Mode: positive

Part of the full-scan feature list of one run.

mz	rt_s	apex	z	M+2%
746.573	1039	9.0e1	-	-
589.525	1039	8.8e1	-	-
704.672	1039	7.9e1	-	-
403.289	1039	6.2e1	-	-
426.378	1039	5.8e1	-	-
377.312	1039	4.5e1	-	-
532.464	1039	1.2e2	-	-
492.433	1039	1.2e2	-	-
530.438	1039	1.1e2	-	-
567.458	1039	1.1e2	-	-
712.611	1039	9.3e1	-	-
674.637	1039	8.5e1	-	-
647.606	1039	7.5e1	-	-
663.633	1039	7.2e1	-	-
336.289	1039	5.9e1	-	-
718.538	1039	5.1e1	-	-
556.562	1039	4.7e1	-	-
689.671	1039	3.8e1	-	-
518.440	1040	1.1e2	-	-
504.430	1040	1.0e2	-	-
436.378	1040	7.6e1	-	-
433.340	1040	7.0e1	-	-
402.287	1040	5.9e1	-	-
587.481	1040	1.3e2	-	-
443.326	1040	1.2e2	-	-
676.645	1040	9.8e1	-	-
644.491	1040	9.7e1	-	-
502.411	1040	8.9e1	-	-
354.284	1040	5.4e1	-	-
413.274	1040	5.3e1	-	-
630.566	1041	1.3e2	-	-
642.549	1041	1.3e2	-	-
657.545	1041	1.2e2	-	-
551.514	1041	1.1e2	-	-
660.623	1041	1.1e2	-	-
526.523	1041	8.9e1	-	-
654.550	1041	8.7e1	-	-
658.610	1041	8.6e1	-	-
460.360	1041	6.1e1	-	-
437.372	1041	1.1e2	-	-
546.481	1041	1.1e2	-	-
544.449	1041	1.0e2	-	-
689.539	1041	9.2e1	-	-
514.412	1041	7.1e1	-	-
707.490	1041	5.8e1	-	-
422.361	1041	5.6e1	-	-
732.712	1041	4.1e1	-	-
747.550	1042	1.1e2	-	-
650.648	1042	9.1e1	-	-
217.101	1042	8.7e1	-	-
425.369	1042	8.0e1	-	-
740.625	1042	7.3e1	-	-
436.372	1042	6.4e1	-	-
500.396	1042	6.3e1	-	-
434.355	1042	5.0e1	-	-
427.295	1042	4.2e1	-	-
467.417	1042	1.4e2	-	-
627.521	1042	1.2e2	-	-
424.358	1042	1.1e2	-	-
626.546	1042	1.1e2	-	-
599.493	1042	1.1e2	-	-
680.481	1042	1.0e2	-	-
539.421	1042	8.5e1	-	-
721.589	1042	7.7e1	-	-
736.539	1042	5.6e1	-	-
716.695	1042	5.2e1	-	-
718.699	1042	5.1e1	-	-
354.279	1042	4.9e1	-	-
584.480	1043	1.3e2	-	-
504.420	1043	1.1e2	-	-
747.530	1043	1.0e2	-	-
525.502	1043	8.8e1	-	-
685.430	1043	8.6e1	-	-
713.615	1043	6.3e1	-	-
791.592	1043	5.7e1	-	-
993.776	1043	4.3e1	-	-
182.190	1043	4.1e1	-	-
494.440	1043	1.4e2	-	-
429.311	1043	1.0e2	-	-
582.479	1043	9.7e1	-	-
450.381	1043	8.5e1	-	-
472.363	1043	4.2e1	-	-
603.519	1044	1.5e2	-	-
589.499	1044	1.4e2	-	-
598.501	1044	1.2e2	-	-
698.600	1044	1.1e2	-	-
653.525	1044	8.9e1	-	-
612.163	1044	7.9e1	-	-
651.644	1044	5.9e1	-	-
556.574	1044	5.1e1	-	-
992.743	1044	4.8e1	-	-
392.295	1044	4.5e1	-	-
413.374	1044	4.0e1	-	-
670.558	1044	1.3e2	-	-
613.500	1044	1.2e2	-	-
453.406	1044	1.0e2	-	-
423.343	1044	1.0e2	-	-
654.560	1044	8.5e1	-	-
722.584	1044	7.3e1	-	-
597.599	1044	6.2e1	-	-
368.299	1044	5.8e1	-	-
559.476	1045	1.2e2	-	-
558.466	1045	1.2e2	-	-
904.689	1045	1.2e2	-	-
599.503	1045	1.1e2	-	-
641.535	1045	9.9e1	-	-
421.344	1045	8.2e1	-	-
394.333	1045	7.6e1	-	-
948.716	1045	6.6e1	1	-
506.442	1045	1.3e2	-	-
579.542	1045	1.2e2	-	-
676.657	1045	1.0e2	-	-
395.329	1045	9.6e1	-	-
497.454	1045	8.8e1	-	-
690.671	1045	8.4e1	-	-
905.705	1045	7.9e1	-	-
536.163	1045	4.4e1	-	-
602.525	1046	1.5e2	-	-
527.422	1046	1.4e2	-	-
585.484	1046	1.4e2	-	-
407.326	1046	1.1e2	-	-
553.432	1046	1.1e2	-	-
516.434	1046	8.5e1	-	-
488.398	1046	8.1e1	-	-
383.328	1046	6.5e1	-	-
759.213	1046	1.5e2	-	-
587.483	1046	1.4e2	-	-
569.458	1046	1.2e2	-	-
685.579	1046	1.1e2	-	-
405.310	1046	9.8e1	-	-
865.623	1046	9.5e1	1	-
595.579	1046	8.3e1	-	-
683.567	1046	7.8e1	-	-
425.370	1046	7.6e1	-	-
433.345	1046	7.1e1	-	-
500.399	1046	7.1e1	-	-
291.248	1046	5.4e1	-	-
860.662	1047	1.3e2	1	-
555.457	1047	1.3e2	-	-
662.634	1047	1.2e2	-	-
639.517	1047	9.4e1	-	-
476.398	1047	8.9e1	-	-
446.335	1047	6.2e1	-	-
830.649	1047	4.9e1	-	-
588.513	1048	1.4e2	-	-
636.621	1048	1.4e2	-	-
538.514	1048	1.2e2	-	-
447.361	1048	1.2e2	-	-
438.379	1048	1.2e2	-	-
619.564	1048	1.1e2	-	-
657.544	1048	1.1e2	-	-
540.439	1048	1.0e2	-	-
349.288	1048	4.1e1	-	-
355.285	1048	3.9e1	-	-
603.517	1048	1.4e2	-	-
670.573	1048	1.3e2	-	-
650.639	1048	1.2e2	-	-
821.595	1048	1.2e2	-	-
417.312	1048	9.3e1	-	-
716.560	1048	8.8e1	-	-
610.518	1048	8.6e1	-	-
786.627	1048	7.6e1	-	-
448.368	1048	6.5e1	-	-
758.587	1048	5.8e1	-	-
793.542	1048	5.5e1	-	-
403.287	1048	4.9e1	-	-
569.575	1048	4.2e1	-	-
546.469	1049	1.2e2	-	-
777.562	1049	1.2e2	-	-
772.231	1049	8.8e1	1	-
526.525	1049	6.8e1	-	-
760.209	1049	1.4e2	1	32
714.612	1049	1.1e2	-	-
544.459	1049	1.1e2	-	-
439.387	1049	9.8e1	-	-
637.628	1049	6.2e1	-	-
723.587	1049	6.1e1	-	-
702.678	1049	5.7e1	-	-
322.288	1049	4.8e1	-	-
352.296	1049	4.6e1	-	-
789.604	1049	3.9e1	-	-
631.539	1050	1.3e2	-	-
610.606	1050	1.3e2	-	-
438.370	1050	1.1e2	-	-
703.539	1050	1.1e2	-	-
740.640	1050	7.6e1	-	-
399.300	1050	7.4e1	-	-
371.287	1050	7.3e1	-	-
584.482	1050	1.4e2	-	-
441.362	1050	1.4e2	-	-
557.458	1050	1.4e2	-	-
733.552	1050	1.2e2	1	-
597.500	1050	1.2e2	-	-
530.430	1050	1.2e2	-	-
554.545	1050	1.2e2	-	-
504.429	1050	1.0e2	-	-
452.396	1050	1.0e2	-	-
696.597	1050	9.3e1	-	-
611.508	1050	8.4e1	-	-
705.508	1050	8.2e1	-	-
724.630	1050	7.3e1	-	-
525.401	1050	6.8e1	-	-
774.232	1050	6.1e1	-	-
706.693	1050	6.1e1	-	-
457.340	1050	5.2e1	-	-
336.288	1050	4.9e1	-	-
434.359	1050	4.8e1	-	-
359.239	1050	4.2e1	-	-
512.406	1051	1.3e2	-	-
643.538	1051	1.1e2	-	-
749.526	1051	7.0e1	-	-
422.355	1051	6.6e1	-	-
497.367	1051	5.4e1	-	-
799.647	1051	3.8e1	-	-
622.603	1051	1.5e2	-	-
642.550	1051	1.4e2	-	-
630.573	1051	1.3e2	-	-
502.399	1051	8.7e1	-	-
581.470	1051	8.7e1	-	-
737.598	1051	6.2e1	-	-
759.603	1051	5.0e1	-	-
798.656	1051	4.4e1	-	-
512.415	1052	1.4e2	-	-
662.639	1052	1.3e2	-	-
598.511	1052	1.2e2	-	-
415.290	1052	9.4e1	-	-
697.589	1052	9.2e1	-	-
462.380	1052	9.1e1	-	-
526.515	1052	8.1e1	-	-
717.557	1052	7.4e1	-	-
460.353	1052	6.0e1	-	-
504.422	1052	1.2e2	-	-
712.603	1052	1.2e2	-	-
612.511	1052	1.1e2	-	-
423.349	1052	9.1e1	-	-
666.662	1052	7.8e1	-	-
448.375	1052	6.0e1	-	-
394.333	1052	5.8e1	-	-
633.560	1053	1.2e2	-	-
546.477	1053	1.2e2	-	-
433.341	1053	8.0e1	-	-
690.673	1053	6.7e1	-	-
719.537	1053	6.2e1	-	-
689.180	1053	5.4e1	-	-
369.313	1053	4.0e1	-	-
473.367	1053	1.2e2	-	-
660.621	1053	1.2e2	-	-
424.353	1053	1.1e2	-	-
727.601	1053	7.1e1	-	-
679.561	1053	6.5e1	-	-
761.207	1053	5.6e1	-	-
738.612	1053	5.4e1	-	-
322.290	1053	5.3e1	-	-
755.626	1053	4.9e1	-	-
645.511	1054	1.4e2	-	-
439.381	1054	1.1e2	-	-
379.299	1054	1.0e2	-	-
676.649	1054	9.1e1	1	-
511.484	1054	8.6e1	-	-
514.412	1054	8.3e1	-	-
701.213	1054	7.1e1	1	-
422.347	1054	5.8e1	-	-
611.179	1054	4.5e1	-	-
788.598	1054	4.0e1	-	-
349.285	1054	3.8e1	-	-
698.594	1054	1.4e2	-	-
613.509	1054	1.2e2	-	-
447.355	1054	1.2e2	-	-
664.637	1054	1.2e2	-	-
595.579	1054	9.0e1	-	-
725.613	1054	5.5e1	-	-
787.619	1054	4.0e1	-	-
465.406	1055	1.4e2	-	-
555.453	1055	1.3e2	-	-
587.480	1055	1.3e2	-	-
657.556	1055	1.1e2	-	-
537.499	1055	1.0e2	-	-
741.603	1055	6.0e1	-	-
512.507	1055	5.7e1	-	-
760.583	1055	5.7e1	-	-
647.621	1055	5.5e1	-	-
570.592	1055	4.4e1	-	-
418.319	1055	3.9e1	-	-
576.527	1055	1.4e2	-	-
558.458	1055	1.4e2	-	-
650.645	1055	1.1e2	-	-
544.453	1055	9.0e1	-	-
692.673	1055	7.8e1	-	-
486.391	1055	7.4e1	-	-
500.393	1055	7.3e1	-	-
727.614	1055	7.0e1	-	-
788.610	1055	5.8e1	-	-
773.600	1055	5.2e1	-	-
367.302	1055	4.5e1	-	-
789.597	1055	4.2e1	-	-
182.188	1055	3.9e1	-	-
496.440	1056	1.5e2	-	-
560.486	1056	1.3e2	-	-
574.506	1056	1.2e2	-	-
653.553	1056	1.0e2	-	-
547.485	1056	9.7e1	-	-
745.585	1056	6.9e1	-	-
717.560	1056	6.2e1	-	-
486.378	1056	6.1e1	-	-
415.297	1056	1.2e2	-	-
217.101	1056	1.1e2	-	-
721.567	1056	9.0e1	-	-
754.633	1056	7.3e1	-	-
704.539	1056	6.5e1	-	-
145.987	1056	6.4e1	-	-
621.404	1056	5.8e1	-	-
359.231	1056	5.5e1	-	-
232.012	1056	4.3e1	-	-
561.479	1057	1.3e2	-	-
429.309	1057	1.2e2	-	-
464.401	1057	1.2e2	-	-
599.503	1057	1.1e2	-	-
105.954	1057	1.1e2	-	-
663.462	1057	1.1e2	-	-
371.276	1057	7.8e1	-	-
229.138	1057	6.1e1	-	-
583.478	1057	1.3e2	-	-
494.447	1057	1.1e2	-	-
514.421	1057	1.0e2	-	-
696.617	1057	9.2e1	-	-
575.413	1057	9.1e1	-	-
666.677	1057	6.8e1	-	-
704.677	1057	6.6e1	-	-
338.338	1057	5.8e1	-	-
489.330	1058	1.3e2	-	-
425.363	1058	1.1e2	-	-
533.359	1058	9.6e1	-	-
695.559	1058	8.1e1	-	-
692.684	1058	6.4e1	-	-
547.362	1058	5.2e1	-	-
331.203	1058	4.1e1	-	-
443.326	1058	1.3e2	-	-
459.337	1058	1.3e2	-	-
655.547	1058	1.1e2	-	-
674.636	1058	9.4e1	-	-
696.588	1058	7.0e1	-	-
759.622	1058	6.1e1	-	-
413.269	1058	4.7e1	-	-
769.637	1058	4.4e1	-	-
628.521	1059	1.4e2	-	-
689.528	1059	9.6e1	-	-
649.490	1059	9.3e1	-	-
540.432	1059	9.2e1	-	-
371.267	1059	8.9e1	-	-
474.373	1059	7.4e1	-	-
393.304	1059	7.4e1	-	-
751.518	1059	7.2e1	-	-
1012.295	1059	4.2e1	-	-
684.581	1059	1.5e2	-	-
551.504	1059	1.4e2	-	-
457.347	1059	8.6e1	-	-
472.370	1059	4.8e1	-	-
998.277	1059	4.1e1	-	-
449.374	1060	1.4e2	-	-
671.532	1060	1.2e2	-	-
431.325	1060	9.1e1	-	-
610.512	1060	8.5e1	-	-
774.224	1060	7.4e1	-	-
403.295	1060	4.6e1	-	-
788.603	1060	4.4e1	-	-
407.327	1060	1.3e2	-	-
313.230	1060	9.7e1	-	-
611.511	1060	9.3e1	-	-
553.528	1060	8.7e1	-	-
710.607	1060	7.4e1	-	-
749.519	1060	5.2e1	-	-
706.513	1060	4.9e1	-	-
534.479	1061	1.4e2	-	-
467.414	1061	1.3e2	-	-
591.528	1061	1.3e2	-	-
452.390	1061	1.2e2	-	-
703.547	1061	1.2e2	-	-
568.555	1061	1.1e2	-	-
471.366	1061	9.4e1	-	-
450.384	1061	9.0e1	-	-
525.401	1061	7.1e1	-	-
394.337	1061	6.6e1	-	-
723.600	1061	6.4e1	-	-
621.564	1061	1.4e2	-	-
648.617	1061	1.3e2	1	-
424.357	1061	1.2e2	-	-
687.577	1061	1.0e2	-	-
476.400	1061	8.9e1	-	-
433.338	1061	8.6e1	-	-
732.595	1061	8.4e1	-	-
322.289	1061	7.7e1	-	-
745.592	1061	6.2e1	-	-
718.698	1061	5.7e1	-	-
760.569	1061	5.1e1	-	-
625.629	1061	4.9e1	-	-
643.540	1062	1.3e2	-	-
568.473	1062	1.2e2	-	-
553.443	1062	1.2e2	-	-
655.535	1062	1.1e2	-	-
629.517	1062	1.1e2	-	-
